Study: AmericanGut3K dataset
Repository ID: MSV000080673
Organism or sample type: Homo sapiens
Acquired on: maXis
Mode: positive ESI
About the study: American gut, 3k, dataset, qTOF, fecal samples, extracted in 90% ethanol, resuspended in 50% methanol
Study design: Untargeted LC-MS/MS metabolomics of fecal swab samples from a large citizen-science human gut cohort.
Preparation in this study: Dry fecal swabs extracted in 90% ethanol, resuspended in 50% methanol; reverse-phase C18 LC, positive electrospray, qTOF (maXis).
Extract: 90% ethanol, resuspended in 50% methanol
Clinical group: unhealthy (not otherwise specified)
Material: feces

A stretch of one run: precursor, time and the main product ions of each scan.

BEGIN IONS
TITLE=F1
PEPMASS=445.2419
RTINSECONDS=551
119.0863 77
149.0160 64
151.0993 57
162.1421 57
163.0551 79
167.0306 127
223.1699 61
227.0355 41
227.1258 50
276.1747 36
296.2517 86
381.2077 45
399.2279 66
403.2445 52
425.3644 50
442.2262 39
443.3309 506
445.2379 999
END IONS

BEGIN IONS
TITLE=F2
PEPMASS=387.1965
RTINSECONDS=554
80.9423 70
90.9756 166
109.0605 98
167.1407 67
174.9922 51
175.1063 109
178.1269 146
211.2130 98
213.8840 107
299.0423 81
305.2427 73
339.3441 104
341.2019 90
364.2359 67
381.8182 65
384.7409 104
385.2087 56
385.2564 146
385.2915 250
385.3401 84
387.2017 999
END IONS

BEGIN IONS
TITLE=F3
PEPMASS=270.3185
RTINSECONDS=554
111.0068 86
111.0830 109
135.1161 63
185.1341 86
209.1037 77
230.0713 60
230.2434 63
242.1638 92
254.1472 60
254.2512 86
270.3172 999
END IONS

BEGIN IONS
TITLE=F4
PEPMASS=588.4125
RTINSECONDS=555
80.9526 194
81.0290 216
117.0905 367
122.0355 237
126.0538 259
134.0747 201
146.9691 201
168.0673 359
175.1357 316
205.0906 230
264.2752 575
265.1844 302
269.9337 280
291.0708 216
310.3159 575
310.9351 280
475.9894 273
486.8758 201
543.3576 237
558.0234 941
586.0439 999
586.4163 316
END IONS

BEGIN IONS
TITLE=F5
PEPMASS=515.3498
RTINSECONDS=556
80.9490 52
87.0425 36
185.9289 65
190.9033 114
205.1082 69
217.1118 71
255.2344 51
260.0024 52
262.1335 38
284.2722 47
284.8104 42
290.8195 74
414.8677 47
461.2431 42
471.0933 47
494.3063 52
512.3536 71
512.4855 94
513.3382 56
513.3881 58
513.5085 40
515.3550 999
END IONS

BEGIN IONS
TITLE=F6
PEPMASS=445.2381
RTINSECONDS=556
149.0216 77
176.0237 128
186.0782 102
258.1139 74
309.0958 67
359.0338 99
371.2293 61
399.2353 186
442.4444 99
443.2327 54
443.2976 516
443.3335 800
443.6852 74
445.2405 999
END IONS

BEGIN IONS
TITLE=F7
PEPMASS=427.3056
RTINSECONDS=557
85.1007 58
131.0326 41
137.1201 36
167.0654 36
171.1344 46
175.0513 38
190.8982 46
209.9273 55
210.1392 43
213.1410 33
215.1401 54
242.2891 60
249.0282 36
259.0743 33
259.1571 40
383.0289 41
400.6872 51
427.3026 999
END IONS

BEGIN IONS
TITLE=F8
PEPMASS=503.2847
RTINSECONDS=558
108.0848 93
165.0904 83
224.0569 83
227.9199 93
280.8377 55
312.2860 78
361.2662 55
362.2842 80
370.3378 58
378.1987 68
404.1042 68
418.9935 88
443.2354 60
457.2468 65
457.4609 55
460.8755 58
486.3464 88
493.3608 80
500.4706 55
501.3474 283
501.4286 55
503.2832 999
END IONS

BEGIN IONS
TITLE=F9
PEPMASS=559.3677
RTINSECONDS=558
82.9483 368
87.0462 605
90.9809 434
124.0874 999
140.0671 328
190.9028 342
206.1113 355
252.2616 381
284.3096 355
285.1234 328
306.1894 368
377.1421 342
411.2665 420
438.2270 696
457.2799 539
515.3116 605
520.5125 696
538.5253 328
556.2886 460
556.3839 460
556.9086 512
557.3771 775
END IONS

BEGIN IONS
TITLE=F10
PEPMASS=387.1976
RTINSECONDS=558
81.0706 67
89.0603 79
162.9062 62
197.1140 74
242.7667 81
283.1510 112
324.9961 100
330.1538 53
338.3398 86
341.1978 136
345.1270 50
371.2299 62
385.2625 325
385.3437 91
385.3765 62
387.2005 999
END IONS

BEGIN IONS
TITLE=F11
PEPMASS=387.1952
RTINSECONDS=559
89.0542 25
113.1310 32
127.1618 43
133.0873 39
151.1059 55
257.1428 33
282.8220 23
332.3015 39
339.3393 25
341.1868 52
346.3518 23
366.1534 32
370.0750 21
371.2019 32
371.2568 38
384.0382 26
384.7004 59
385.1873 40
385.2567 260
385.3483 50
387.2002 999
END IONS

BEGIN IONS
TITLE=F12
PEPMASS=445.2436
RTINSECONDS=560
119.0862 40
131.0715 56
140.9955 46
154.0590 48
199.1470 31
225.0224 34
233.0757 24
353.2293 27
354.1279 33
371.2344 35
399.2376 84
427.3500 30
439.6639 27
443.2276 24
443.2595 65
443.2979 165
443.3333 403
445.2413 999
END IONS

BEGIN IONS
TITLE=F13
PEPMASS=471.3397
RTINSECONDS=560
80.9481 540
83.0500 513
138.9066 837
175.1337 837
190.9026 621
302.8304 621
304.0413 486
315.9564 648
363.1587 540
423.3045 783
425.3131 837
431.2115 432
434.4147 810
468.4121 513
468.4356 837
469.3083 999
END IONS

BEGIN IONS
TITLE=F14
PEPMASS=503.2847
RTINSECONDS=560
121.0304 74
157.1276 107
162.9054 62
190.9079 83
203.1097 95
304.8221 47
341.8481 62
345.2225 53
349.0946 80
361.2776 80
362.2728 53
397.2847 65
429.3556 74
457.2752 222
458.2682 50
459.4896 53
486.3730 92
487.4148 65
501.1651 71
501.3426 196
503.2816 999
END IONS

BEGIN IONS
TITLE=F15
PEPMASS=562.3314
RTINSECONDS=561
87.0458 34
133.0872 35
237.2197 40
281.2943 170
282.2794 599
283.2816 83
299.3030 208
309.3279 128
310.3128 999
311.3132 54
312.3098 33
327.3318 46
337.0744 34
458.2723 33
515.3210 156
521.0178 34
559.3018 52
559.3817 465
559.5170 112
560.3878 160
560.4240 76
562.3358 97
END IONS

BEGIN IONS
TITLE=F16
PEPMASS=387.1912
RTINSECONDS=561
90.9764 196
95.0905 128
155.1079 169
175.1313 142
190.8975 149
219.0265 149
282.1973 189
283.2623 128
336.9197 263
340.3680 122
341.1952 452
342.1960 128
385.2154 155
385.2567 871
385.2890 999
385.3403 128
END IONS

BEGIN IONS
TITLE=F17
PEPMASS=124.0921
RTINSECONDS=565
86.0978 401
118.0860 999
END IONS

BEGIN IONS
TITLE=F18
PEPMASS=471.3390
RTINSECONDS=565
80.9494 658
84.0270 951
102.0618 658
109.0664 682
137.0080 877
138.0606 853
160.0945 951
258.8895 463
273.7931 999
284.2925 926
294.2565 536
303.9958 439
324.3621 536
340.2953 609
422.4225 804
425.2869 414
431.2155 707
451.1944 658
455.0021 536
468.3359 536
469.1780 463
469.3478 585
END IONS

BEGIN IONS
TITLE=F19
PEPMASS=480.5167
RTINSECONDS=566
98.9877 50
135.1174 41
138.8226 72
145.0897 59
206.2000 80
228.2225 61
256.2612 54
283.1448 43
284.1779 46
284.2981 46
299.3036 41
311.1026 39
315.2809 52
337.2647 48
339.2840 41
375.1992 43
387.3112 67
417.2283 65
421.2260 46
465.3833 50
477.3233 50
480.5153 999
END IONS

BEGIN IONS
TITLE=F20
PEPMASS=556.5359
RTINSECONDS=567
124.0863 143
145.0845 112
161.0871 119
165.0954 143
174.9696 139
193.1279 112
253.2759 112
283.2888 139
284.2940 625
313.2896 136
331.7290 136
386.9781 116
497.1866 139
515.2806 119
519.3618 112
520.5062 265
521.5142 160
538.5220 537
553.3466 347
554.3491 258
554.4341 380
556.5327 999
END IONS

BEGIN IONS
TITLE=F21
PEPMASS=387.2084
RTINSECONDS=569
80.9487 125
82.9441 125
107.0842 106
148.1152 125
215.1728 159
216.9184 115
217.0820 154
223.0584 77
339.3557 168
342.7876 139
343.2023 130
381.8290 86
383.0061 130
385.2496 999
385.2937 591
END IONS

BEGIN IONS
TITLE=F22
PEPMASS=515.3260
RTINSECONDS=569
117.0954 406
123.1188 474
162.0894 474
162.8995 457
185.9480 474
190.8954 423
255.2276 355
283.2639 610
287.2187 491
315.1678 440
335.1598 491
336.2300 559
344.7570 389
469.2918 542
473.2704 373
476.4410 423
507.2389 339
512.4056 373
512.4449 762
512.5144 999
513.3376 339
513.5229 339
END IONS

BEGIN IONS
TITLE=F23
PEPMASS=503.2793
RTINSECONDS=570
82.9444 77
140.0721 65
162.9104 61
165.0847 42
168.0749 75
191.1084 63
300.1427 49
336.1662 58
352.2289 70
362.2796 58
363.2888 49
395.1611 70
413.2220 42
417.2023 49
433.3843 49
457.2752 135
458.2837 37
487.2410 56
500.4456 65
500.9903 56
501.3308 187
503.2827 999
END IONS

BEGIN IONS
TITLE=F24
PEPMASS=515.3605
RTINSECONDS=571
80.9493 57
107.9724 74
180.1202 74
190.9056 50
257.2691 55
259.1335 63
271.2434 40
283.2533 55
284.2913 78
290.8330 44
308.8250 46
390.7535 86
412.9875 63
432.3460 46
450.8555 55
469.3512 40
495.3801 40
499.2255 59
512.5015 126
513.3684 65
513.5039 74
515.3557 999
END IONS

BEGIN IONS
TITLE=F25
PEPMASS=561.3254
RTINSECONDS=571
111.0416 36
124.0718 38
124.0872 38
132.0992 42
138.1354 42
233.1747 53
241.0995 35
282.2795 415
284.9518 39
285.1306 38
291.2289 39
310.3154 311
327.3195 41
391.0967 39
395.1603 44
457.2695 44
515.3132 93
536.8616 62
559.1200 38
559.3834 970
559.5173 289
561.3231 999
END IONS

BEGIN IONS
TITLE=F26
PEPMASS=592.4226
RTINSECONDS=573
82.0344 151
87.0581 190
115.0740 159
117.0932 177
138.0516 142
140.0671 134
204.0806 155
264.2691 375
283.2608 276
302.2853 142
308.2900 138
310.3137 573
311.3059 336
355.0628 181
399.2268 138
424.3175 164
433.0076 142
589.3616 366
589.5804 138
589.7057 138
590.3947 172
592.4221 999
END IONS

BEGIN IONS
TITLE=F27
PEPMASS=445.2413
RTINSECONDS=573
95.0813 30
107.9681 35
156.9902 36
164.0622 54
191.1354 59
307.1493 33
315.1895 36
334.2182 44
341.1819 43
361.9586 40
377.2832 25
399.2360 128
443.3319 415
443.3851 27
445.2394 999
END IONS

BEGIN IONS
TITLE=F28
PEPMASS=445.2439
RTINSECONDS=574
119.0893 48
135.1147 42
151.0715 40
167.0555 54
187.0364 35
191.1009 52
203.1107 33
341.1802 42
387.2447 33
399.2372 141
399.2847 58
400.1655 44
441.1142 48
443.2596 91
443.3258 285
445.2404 999
END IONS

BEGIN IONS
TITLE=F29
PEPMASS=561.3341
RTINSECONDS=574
99.0841 50
119.0843 45
124.0877 48
143.0538 56
186.1225 45
190.9135 50
199.1040 39
209.9582 45
221.9663 39
243.1232 42
256.2732 47
282.2793 107
310.3129 209
311.3110 77
367.1827 62
455.2732 41
513.3684 68
515.3233 54
516.3246 54
559.3299 74
559.3808 999
559.5158 271
END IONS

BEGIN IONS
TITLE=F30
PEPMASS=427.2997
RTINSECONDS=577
119.0860 61
165.0907 54
191.1075 61
239.1505 69
247.2274 52
278.0649 44
343.0030 50
358.1531 61
379.1562 44
385.2620 73
394.2679 35
425.2530 38
425.4173 44
427.3015 999
END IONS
